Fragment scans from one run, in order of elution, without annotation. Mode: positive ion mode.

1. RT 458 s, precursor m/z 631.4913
{249.131, 296},
{250.135, 42},
{349.225, 999},
{350.229, 213},
{631.491, 952}

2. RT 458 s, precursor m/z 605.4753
{249.130, 109},
{250.135, 18},
{277.199, 35},
{349.225, 402},
{350.229, 80},
{601.475, 18},
{602.476, 193},
{603.477, 44},
{605.474, 999}

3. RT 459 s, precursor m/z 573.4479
{79.022, 45},
{95.054, 56},
{109.074, 53},
{119.059, 56},
{121.073, 67},
{133.078, 50},
{135.094, 47},
{147.093, 129},
{161.111, 51},
{165.110, 108},
{259.232, 59},
{276.256, 999},
{277.202, 275},
{277.260, 207},
{294.267, 135},
{295.215, 248},
{556.509, 55},
{573.446, 553}

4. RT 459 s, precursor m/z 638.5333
{85.070, 52},
{95.056, 44},
{113.068, 157},
{121.074, 87},
{135.092, 41},
{147.092, 120},
{151.088, 57},
{165.105, 268},
{249.207, 50},
{259.191, 60},
{265.239, 102},
{277.203, 704},
{278.205, 119},
{295.214, 999},
{296.218, 166},
{297.222, 44},
{559.471, 45}

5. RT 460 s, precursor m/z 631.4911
{249.131, 277},
{250.135, 42},
{349.226, 883},
{350.229, 179},
{631.491, 999}

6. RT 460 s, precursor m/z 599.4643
{317.198, 74},
{318.200, 13},
{319.212, 19},
{596.429, 6},
{596.501, 13},
{597.450, 13},
{597.498, 11},
{599.464, 999}

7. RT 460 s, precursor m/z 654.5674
{105.042, 103},
{149.110, 100},
{177.105, 155},
{195.118, 344},
{265.237, 101},
{277.203, 308},
{317.198, 504},
{318.201, 115},
{319.211, 92},
{339.180, 596},
{373.232, 201},
{375.248, 102},
{375.304, 109},
{588.493, 292},
{596.498, 120},
{621.448, 999},
{622.458, 364},
{651.463, 117}

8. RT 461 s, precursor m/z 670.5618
{62.027, 170},
{111.053, 166},
{123.090, 167},
{133.077, 214},
{149.110, 300},
{151.087, 359},
{169.100, 496},
{183.117, 185},
{187.112, 276},
{195.121, 234},
{201.131, 140},
{265.239, 513},
{277.203, 999},
{278.208, 303},
{295.214, 598},
{389.224, 226},
{559.471, 172},
{575.499, 622}

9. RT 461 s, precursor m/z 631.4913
{209.097, 6},
{249.131, 30},
{250.133, 8},
{317.197, 12},
{349.226, 144},
{350.226, 28},
{599.459, 9},
{629.474, 30},
{629.551, 6},
{631.491, 999}

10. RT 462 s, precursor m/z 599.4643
{95.055, 44},
{105.042, 19},
{123.011, 29},
{175.130, 18},
{200.956, 20},
{223.076, 21},
{282.260, 19},
{293.206, 19},
{317.198, 136},
{318.199, 28},
{319.211, 50},
{320.216, 27},
{596.440, 29},
{596.501, 19},
{596.594, 59},
{597.334, 18},
{597.450, 140},
{599.464, 999}

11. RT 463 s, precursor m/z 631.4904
{97.073, 11},
{122.072, 10},
{181.063, 10},
{249.131, 50},
{277.164, 10},
{319.213, 38},
{320.216, 10},
{335.210, 12},
{349.226, 165},
{350.229, 32},
{351.228, 12},
{585.529, 15},
{597.443, 10},
{628.460, 17},
{628.529, 11},
{629.473, 87},
{629.559, 19},
{631.490, 999}

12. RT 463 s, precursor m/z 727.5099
{80.999, 31},
{115.084, 51},
{117.064, 19},
{173.132, 110},
{185.113, 25},
{214.137, 27},
{231.180, 27},
{339.279, 20},
{575.506, 22},
{585.488, 145},
{586.490, 60},
{587.497, 18},
{604.542, 22},
{685.439, 59},
{686.437, 27},
{724.497, 30},
{725.541, 19},
{727.510, 999}

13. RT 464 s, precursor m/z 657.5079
{195.081, 6},
{282.267, 9},
{317.198, 17},
{319.213, 63},
{320.212, 6},
{321.230, 29},
{337.266, 9},
{339.279, 23},
{340.287, 10},
{373.229, 6},
{375.244, 26},
{377.256, 9},
{601.526, 10},
{602.522, 6},
{654.566, 7},
{655.394, 6},
{655.493, 125},
{657.507, 999}

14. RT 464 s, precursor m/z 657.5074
{282.267, 10},
{317.199, 12},
{319.213, 53},
{320.216, 12},
{321.230, 26},
{337.261, 8},
{339.277, 19},
{340.280, 5},
{375.242, 31},
{375.288, 6},
{376.247, 7},
{377.254, 7},
{601.517, 14},
{602.521, 7},
{619.522, 7},
{654.547, 10},
{655.492, 84},
{657.507, 999}

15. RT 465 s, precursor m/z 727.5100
{115.083, 58},
{173.133, 105},
{185.111, 22},
{214.137, 39},
{231.179, 23},
{339.279, 22},
{585.488, 135},
{586.492, 55},
{601.515, 18},
{626.524, 24},
{657.514, 20},
{659.520, 31},
{660.528, 20},
{663.457, 18},
{685.435, 55},
{724.504, 28},
{725.522, 20},
{727.509, 999}

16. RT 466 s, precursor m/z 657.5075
{282.270, 9},
{317.198, 10},
{319.213, 165},
{320.217, 34},
{321.230, 58},
{322.237, 13},
{337.261, 12},
{339.278, 50},
{340.285, 19},
{341.287, 8},
{375.242, 40},
{376.248, 17},
{377.254, 23},
{378.266, 8},
{601.516, 21},
{654.554, 8},
{655.492, 61},
{657.507, 999}

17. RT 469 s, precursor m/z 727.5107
{90.024, 44},
{115.084, 47},
{173.132, 151},
{263.224, 49},
{575.501, 60},
{585.487, 516},
{586.490, 189},
{587.502, 57},
{601.509, 46},
{604.538, 67},
{626.520, 129},
{659.532, 95},
{660.530, 90},
{685.437, 265},
{686.440, 120},
{724.499, 76},
{725.524, 65},
{727.511, 999}

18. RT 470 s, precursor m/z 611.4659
{95.055, 6},
{122.069, 6},
{137.029, 6},
{282.264, 6},
{293.199, 10},
{295.177, 8},
{297.130, 5},
{299.297, 6},
{300.291, 6},
{321.229, 10},
{330.233, 11},
{331.215, 71},
{332.218, 13},
{333.227, 27},
{565.562, 14},
{609.331, 17},
{609.449, 10},
{611.465, 999}

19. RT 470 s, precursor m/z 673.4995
{109.074, 10},
{263.224, 10},
{295.147, 10},
{313.263, 11},
{335.210, 55},
{339.280, 15},
{391.236, 29},
{575.503, 53},
{576.507, 25},
{612.466, 15},
{629.363, 15},
{630.376, 13},
{670.573, 10},
{671.429, 18},
{671.479, 24},
{671.526, 26},
{671.557, 31},
{673.502, 999}

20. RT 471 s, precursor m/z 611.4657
{277.163, 6},
{282.265, 6},
{299.296, 5},
{310.301, 9},
{321.231, 6},
{330.230, 13},
{331.216, 83},
{332.220, 10},
{333.230, 32},
{609.283, 5},
{611.464, 999}

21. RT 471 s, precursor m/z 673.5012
{105.040, 19},
{121.074, 20},
{209.100, 15},
{309.156, 16},
{335.210, 72},
{336.214, 15},
{391.242, 33},
{394.268, 14},
{575.502, 80},
{576.506, 46},
{577.503, 15},
{611.458, 16},
{613.554, 14},
{670.519, 19},
{671.364, 19},
{671.557, 22},
{671.596, 29},
{673.503, 999}

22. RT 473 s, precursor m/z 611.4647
{330.233, 12},
{331.214, 70},
{332.216, 9},
{333.232, 30},
{611.465, 999}

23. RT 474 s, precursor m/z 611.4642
{279.218, 9},
{303.215, 5},
{330.232, 13},
{331.215, 116},
{332.216, 22},
{333.230, 84},
{334.232, 12},
{611.464, 999}

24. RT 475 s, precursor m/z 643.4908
{88.082, 7},
{124.059, 7},
{139.048, 6},
{181.060, 7},
{235.116, 14},
{282.267, 8},
{283.246, 6},
{335.210, 21},
{361.222, 7},
{363.243, 17},
{367.288, 8},
{385.169, 7},
{611.463, 20},
{640.523, 7},
{641.281, 9},
{641.464, 10},
{641.545, 19},
{643.491, 999}

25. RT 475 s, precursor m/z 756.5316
{115.084, 51},
{117.063, 20},
{132.076, 16},
{173.133, 114},
{184.052, 75},
{185.114, 38},
{214.136, 25},
{231.178, 19},
{289.223, 16},
{429.282, 21},
{597.486, 16},
{599.505, 69},
{600.500, 24},
{601.519, 28},
{603.531, 18},
{753.577, 17},
{754.572, 17},
{756.531, 999}

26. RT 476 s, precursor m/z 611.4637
{277.168, 7},
{279.218, 8},
{282.267, 9},
{330.231, 31},
{331.214, 180},
{332.217, 36},
{333.229, 53},
{608.415, 16},
{609.424, 8},
{611.464, 999}

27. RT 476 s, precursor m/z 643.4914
{131.056, 6},
{335.210, 5},
{363.243, 11},
{611.464, 8},
{643.490, 999}

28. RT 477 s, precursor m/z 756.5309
{115.085, 78},
{173.133, 97},
{175.111, 23},
{184.053, 56},
{185.113, 46},
{231.179, 30},
{371.227, 16},
{429.268, 18},
{487.318, 19},
{575.506, 26},
{599.500, 63},
{600.503, 18},
{601.519, 25},
{637.480, 21},
{753.390, 15},
{753.580, 16},
{754.565, 17},
{756.530, 999}

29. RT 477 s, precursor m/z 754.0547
{115.084, 763},
{117.063, 196},
{132.077, 245},
{173.132, 999},
{175.114, 124},
{184.053, 235},
{185.114, 119},
{214.138, 186},
{231.178, 409},
{233.155, 194},
{369.253, 123},
{595.480, 190},
{599.501, 293},
{637.479, 145},
{653.543, 124},
{750.551, 181},
{751.525, 218},
{752.540, 127}

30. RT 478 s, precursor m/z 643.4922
{123.012, 34},
{135.090, 36},
{181.065, 37},
{195.079, 35},
{209.061, 40},
{251.116, 35},
{283.247, 40},
{307.138, 35},
{327.329, 33},
{329.149, 57},
{335.212, 32},
{640.518, 42},
{641.268, 33},
{641.352, 35},
{641.465, 57},
{641.513, 70},
{641.557, 61},
{643.493, 999}

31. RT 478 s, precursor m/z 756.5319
{115.084, 72},
{117.064, 42},
{173.133, 101},
{184.053, 106},
{185.113, 25},
{231.178, 29},
{571.468, 35},
{575.503, 28},
{595.469, 22},
{599.503, 94},
{600.512, 50},
{601.516, 26},
{637.481, 47},
{638.479, 27},
{753.510, 19},
{753.569, 23},
{754.536, 20},
{756.531, 999}

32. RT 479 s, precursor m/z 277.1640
{91.024, 241},
{105.041, 89},
{115.027, 82},
{117.043, 188},
{178.057, 111},
{179.065, 67},
{191.066, 244},
{192.072, 98},
{203.066, 120},
{204.075, 86},
{205.081, 242},
{217.088, 70},
{218.091, 216},
{233.117, 189},
{234.116, 76},
{257.253, 119},
{275.262, 231},
{277.164, 999}

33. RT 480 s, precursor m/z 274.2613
{88.045, 118},
{93.038, 38},
{102.064, 84},
{105.042, 36},
{106.057, 105},
{129.046, 30},
{155.063, 30},
{191.077, 26},
{205.084, 54},
{212.219, 71},
{218.091, 26},
{230.123, 48},
{230.233, 62},
{254.234, 48},
{256.250, 197},
{274.260, 999}

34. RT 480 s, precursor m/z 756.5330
{80.998, 47},
{173.133, 133},
{184.054, 251},
{335.209, 43},
{571.475, 56},
{572.472, 38},
{575.509, 37},
{599.507, 263},
{600.508, 89},
{601.516, 72},
{603.539, 56},
{619.468, 40},
{622.536, 52},
{637.475, 59},
{753.542, 40},
{753.621, 38},
{754.507, 45},
{756.531, 999}

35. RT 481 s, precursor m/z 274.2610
{85.036, 32},
{88.044, 72},
{91.024, 36},
{102.061, 57},
{106.057, 70},
{116.132, 34},
{119.059, 30},
{155.065, 37},
{191.069, 33},
{218.088, 31},
{230.124, 73},
{230.231, 71},
{254.234, 86},
{256.252, 141},
{274.260, 999}

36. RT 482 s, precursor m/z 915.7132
{317.197, 97},
{319.213, 41},
{335.209, 16},
{337.223, 16},
{599.496, 34},
{613.481, 18},
{622.545, 18},
{631.439, 20},
{633.455, 19},
{635.465, 105},
{636.479, 36},
{637.479, 80},
{638.483, 19},
{911.694, 37},
{912.701, 74},
{913.619, 22},
{913.696, 52},
{915.710, 999}

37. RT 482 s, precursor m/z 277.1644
{88.045, 105},
{91.023, 208},
{105.041, 81},
{117.043, 260},
{129.046, 144},
{155.063, 164},
{178.055, 184},
{178.107, 77},
{191.064, 304},
{201.026, 143},
{203.068, 148},
{204.073, 136},
{205.082, 161},
{218.088, 164},
{233.118, 296},
{274.261, 73},
{275.266, 479},
{277.162, 999}

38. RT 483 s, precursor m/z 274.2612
{88.045, 137},
{102.062, 34},
{106.058, 76},
{107.058, 24},
{117.041, 24},
{135.090, 23},
{179.068, 24},
{191.066, 23},
{193.084, 23},
{205.048, 26},
{218.091, 34},
{230.122, 45},
{230.231, 55},
{233.115, 33},
{254.230, 26},
{256.249, 131},
{257.250, 47},
{274.260, 999}

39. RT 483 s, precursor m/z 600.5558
{252.251, 85},
{254.266, 69},
{264.254, 415},
{265.239, 202},
{282.266, 950},
{283.270, 167},
{295.174, 70},
{300.277, 430},
{301.280, 160},
{317.194, 69},
{564.531, 224},
{565.539, 99},
{582.548, 599},
{583.546, 257},
{584.553, 91},
{597.447, 161},
{598.517, 999},
{598.600, 67}

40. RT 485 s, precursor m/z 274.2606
{70.032, 46},
{88.044, 78},
{102.063, 65},
{106.059, 49},
{148.064, 31},
{191.069, 32},
{205.048, 25},
{230.124, 26},
{230.229, 32},
{254.234, 54},
{255.234, 39},
{256.249, 300},
{257.252, 41},
{274.260, 999}

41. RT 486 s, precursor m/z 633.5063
{249.131, 180},
{277.206, 75},
{309.144, 51},
{331.212, 50},
{349.225, 379},
{350.230, 180},
{377.257, 61},
{378.151, 51},
{463.195, 56},
{464.206, 51},
{505.274, 51},
{630.418, 68},
{630.558, 87},
{631.313, 68},
{631.380, 58},
{631.488, 270},
{631.563, 179},
{633.504, 999}

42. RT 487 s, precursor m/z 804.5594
{86.063, 86},
{104.044, 93},
{105.039, 95},
{132.075, 166},
{146.958, 999},
{173.133, 115},
{575.505, 123},
{599.501, 372},
{600.499, 97},
{621.486, 969},
{622.485, 279},
{745.479, 581},
{746.485, 259},
{763.429, 99},
{767.462, 69},
{801.670, 93},
{802.643, 74},
{804.558, 917}

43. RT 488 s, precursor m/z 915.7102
{317.197, 191},
{318.203, 37},
{319.202, 26},
{335.210, 16},
{591.457, 15},
{599.503, 31},
{621.490, 15},
{635.470, 80},
{636.462, 34},
{637.479, 34},
{714.444, 16},
{717.445, 18},
{745.475, 20},
{804.559, 15},
{911.696, 21},
{912.704, 89},
{913.709, 65},
{915.711, 999}

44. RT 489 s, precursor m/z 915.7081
{95.053, 13},
{109.074, 15},
{123.013, 12},
{317.196, 175},
{318.199, 31},
{437.191, 13},
{599.507, 19},
{635.464, 83},
{636.474, 35},
{637.482, 46},
{717.454, 15},
{739.427, 13},
{744.459, 12},
{880.543, 14},
{911.698, 33},
{912.705, 113},
{913.690, 47},
{915.713, 999}

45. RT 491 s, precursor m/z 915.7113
{226.937, 19},
{261.207, 12},
{277.216, 12},
{317.200, 181},
{318.201, 25},
{319.207, 14},
{575.499, 14},
{613.486, 12},
{635.458, 93},
{636.472, 42},
{637.482, 13},
{717.452, 12},
{739.432, 21},
{911.692, 29},
{912.697, 102},
{913.618, 17},
{913.706, 37},
{915.710, 999}

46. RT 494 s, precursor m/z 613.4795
{153.032, 10},
{163.059, 11},
{179.048, 9},
{209.060, 17},
{210.063, 9},
{277.163, 9},
{282.265, 14},
{305.126, 10},
{310.297, 36},
{311.176, 14},
{331.214, 44},
{332.222, 10},
{333.224, 19},
{611.294, 12},
{611.358, 17},
{611.463, 15},
{611.531, 24},
{613.479, 999}

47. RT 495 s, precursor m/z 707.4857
{495.264, 47},
{551.328, 91},
{607.392, 81},
{639.496, 999},
{640.500, 482},
{641.504, 121},
{663.452, 69}

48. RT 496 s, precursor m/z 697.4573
{80.916, 409},
{120.938, 84},
{132.076, 101},
{239.225, 49},
{415.221, 44},
{498.374, 79},
{575.506, 378},
{576.507, 104},
{597.486, 589},
{598.492, 225},
{599.502, 55},
{639.438, 45},
{639.497, 999},
{640.500, 432},
{641.496, 75},
{694.527, 110},
{695.463, 214},
{695.625, 43}

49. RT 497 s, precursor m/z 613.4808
{279.220, 7},
{331.214, 72},
{332.218, 18},
{333.229, 65},
{334.232, 9},
{613.480, 999}

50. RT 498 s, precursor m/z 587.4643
{105.040, 8},
{177.071, 9},
{197.059, 8},
{277.162, 21},
{283.106, 8},
{295.173, 11},
{295.224, 11},
{325.152, 9},
{331.214, 147},
{332.219, 48},
{333.228, 79},
{334.230, 13},
{558.489, 19},
{559.475, 8},
{585.421, 9},
{585.536, 13},
{587.464, 999}

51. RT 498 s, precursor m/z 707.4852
{118.060, 53},
{495.262, 83},
{551.326, 75},
{552.331, 42},
{607.390, 86},
{608.393, 74},
{639.497, 999},
{640.500, 431},
{641.503, 137},
{663.456, 90}

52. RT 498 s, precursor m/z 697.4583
{80.916, 274},
{95.056, 94},
{104.042, 115},
{104.079, 213},
{120.940, 233},
{132.079, 101},
{263.221, 100},
{575.499, 531},
{576.506, 253},
{577.513, 95},
{597.485, 999},
{598.490, 350},
{599.494, 198},
{639.497, 686},
{640.499, 358},
{641.504, 98},
{695.462, 439},
{697.466, 129}

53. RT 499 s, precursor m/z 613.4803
{331.214, 117},
{332.217, 27},
{333.229, 77},
{334.231, 14},
{613.480, 999}

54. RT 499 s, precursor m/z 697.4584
{80.916, 294},
{82.914, 116},
{104.078, 108},
{120.939, 261},
{263.224, 59},
{433.233, 107},
{498.374, 95},
{575.501, 574},
{576.509, 204},
{597.488, 709},
{598.489, 383},
{599.496, 118},
{639.497, 999},
{640.499, 432},
{641.499, 88},
{694.502, 59},
{695.383, 67},
{695.463, 297}

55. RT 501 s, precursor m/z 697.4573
{80.916, 307},
{82.913, 88},
{95.054, 54},
{104.042, 54},
{104.080, 109},
{120.939, 142},
{123.091, 44},
{263.222, 72},
{433.227, 110},
{575.500, 486},
{576.504, 177},
{597.485, 448},
{598.490, 184},
{599.485, 43},
{639.497, 999},
{640.499, 442},
{641.498, 67},
{695.461, 154}

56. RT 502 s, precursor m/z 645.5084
{104.077, 6},
{122.068, 5},
{155.082, 5},
{176.046, 6},
{277.199, 7},
{349.224, 7},
{363.244, 8},
{411.227, 5},
{613.482, 10},
{624.628, 7},
{642.532, 21},
{642.640, 6},
{643.487, 12},
{643.565, 13},
{645.507, 999}

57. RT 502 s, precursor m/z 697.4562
{80.915, 256},
{82.915, 107},
{95.056, 84},
{109.071, 97},
{120.939, 152},
{337.264, 82},
{575.502, 845},
{576.504, 326},
{577.514, 121},
{597.486, 999},
{598.488, 506},
{599.498, 164},
{639.499, 629},
{640.497, 376},
{641.499, 99},
{695.464, 507},
{695.524, 98},
{695.630, 76}

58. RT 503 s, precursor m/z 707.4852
{197.057, 56},
{209.062, 54},
{437.189, 53},
{495.259, 189},
{496.261, 60},
{551.328, 247},
{552.327, 111},
{607.390, 190},
{608.393, 112},
{639.497, 999},
{640.502, 431},
{641.498, 105},
{663.455, 159},
{664.454, 80},
{705.455, 50},
{705.512, 104},
{705.594, 152},
{707.475, 52}

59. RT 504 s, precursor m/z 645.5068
{104.083, 21},
{159.943, 24},
{162.026, 25},
{164.909, 21},
{176.044, 29},
{193.068, 21},
{200.953, 19},
{223.078, 19},
{253.121, 26},
{293.163, 20},
{309.118, 20},
{363.237, 20},
{381.173, 21},
{642.533, 98},
{643.327, 27},
{643.501, 48},
{643.549, 56},
{645.505, 999}

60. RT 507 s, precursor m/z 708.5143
{439.199, 122},
{440.203, 41},
{495.264, 710},
{496.270, 241},
{497.268, 47},
{551.327, 839},
{552.331, 384},
{553.332, 81},
{607.392, 999},
{608.394, 439},
{609.396, 87},
{639.497, 112},
{640.500, 59},
{663.455, 713},
{664.458, 399},
{665.463, 109}

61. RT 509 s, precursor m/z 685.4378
{685.304, 7},
{685.438, 999},
{685.535, 5}

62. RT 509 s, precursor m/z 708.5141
{439.200, 147},
{495.263, 796},
{496.264, 266},
{497.268, 44},
{551.327, 961},
{552.331, 434},
{553.331, 73},
{607.391, 999},
{608.394, 522},
{609.397, 89},
{639.492, 106},
{663.454, 835},
{664.458, 401},
{665.459, 81}

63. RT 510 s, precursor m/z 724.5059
{495.263, 95},
{551.326, 103},
{552.330, 41},
{607.391, 98},
{663.455, 76},
{685.437, 999},
{686.441, 443},
{687.445, 72}

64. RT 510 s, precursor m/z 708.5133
{439.199, 121},
{440.204, 47},
{495.262, 685},
{496.267, 234},
{551.327, 922},
{552.330, 355},
{553.333, 82},
{607.390, 999},
{608.394, 470},
{609.398, 81},
{663.454, 763},
{664.457, 377},
{665.460, 76}

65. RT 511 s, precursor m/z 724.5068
{495.262, 94},
{551.326, 94},
{607.391, 102},
{663.455, 88},
{685.437, 999},
{686.441, 443},
{687.444, 75}

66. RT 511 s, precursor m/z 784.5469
{105.041, 554},
{106.044, 41},
{118.060, 51},
{122.070, 606},
{123.070, 78},
{124.060, 412},
{125.063, 44},
{184.053, 999},
{185.055, 52},
{495.261, 136},
{496.266, 64},
{551.324, 206},
{552.333, 91},
{607.393, 262},
{608.392, 147},
{663.453, 283},
{664.456, 129},
{782.570, 78}

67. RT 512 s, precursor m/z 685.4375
{685.437, 999}

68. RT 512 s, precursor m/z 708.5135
{439.196, 121},
{440.201, 46},
{495.262, 826},
{496.265, 290},
{497.267, 44},
{551.326, 988},
{552.330, 391},
{553.333, 64},
{607.391, 999},
{608.395, 445},
{609.394, 76},
{663.453, 754},
{664.458, 380},
{665.460, 84}

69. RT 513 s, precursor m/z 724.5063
{495.263, 90},
{551.326, 121},
{552.330, 47},
{607.390, 115},
{608.394, 46},
{663.454, 85},
{664.459, 41},
{685.437, 999},
{686.440, 429},
{687.443, 75}

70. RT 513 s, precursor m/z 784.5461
{105.041, 589},
{118.059, 64},
{122.070, 669},
{123.068, 104},
{124.060, 480},
{125.060, 61},
{184.053, 999},
{185.057, 66},
{495.260, 171},
{496.270, 83},
{551.327, 278},
{552.328, 120},
{599.502, 58},
{607.391, 369},
{608.398, 143},
{663.456, 343},
{664.460, 158},
{782.572, 79}

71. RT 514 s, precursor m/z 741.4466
{124.911, 58},
{142.924, 51},
{459.183, 44},
{461.199, 412},
{462.203, 112},
{551.326, 30},
{585.485, 24},
{607.390, 19},
{663.452, 21},
{739.433, 187},
{741.447, 999}

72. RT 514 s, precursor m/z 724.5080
{495.260, 122},
{551.326, 109},
{552.333, 62},
{601.509, 75},
{607.393, 133},
{608.395, 63},
{623.492, 121},
{625.515, 44},
{663.455, 125},
{664.461, 58},
{685.437, 999},
{686.441, 413},
{687.445, 59},
{721.473, 76}

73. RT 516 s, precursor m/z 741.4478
{124.911, 57},
{142.924, 64},
{459.184, 22},
{461.199, 405},
{462.203, 101},
{463.208, 16},
{585.485, 23},
{739.430, 119},
{741.447, 999}

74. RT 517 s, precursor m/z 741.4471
{124.911, 50},
{142.924, 43},
{461.199, 388},
{462.201, 99},
{463.207, 22},
{739.431, 45},
{741.446, 999}

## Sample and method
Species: Alboleptonia adnatifolia
Acquired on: impact HD
Sample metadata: material: mushroom fruiting body tissue; extract: methanol; setting: wild collected, mushroom festival, rural
Data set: Mount Pisgah Mushrooms 2019 Samples
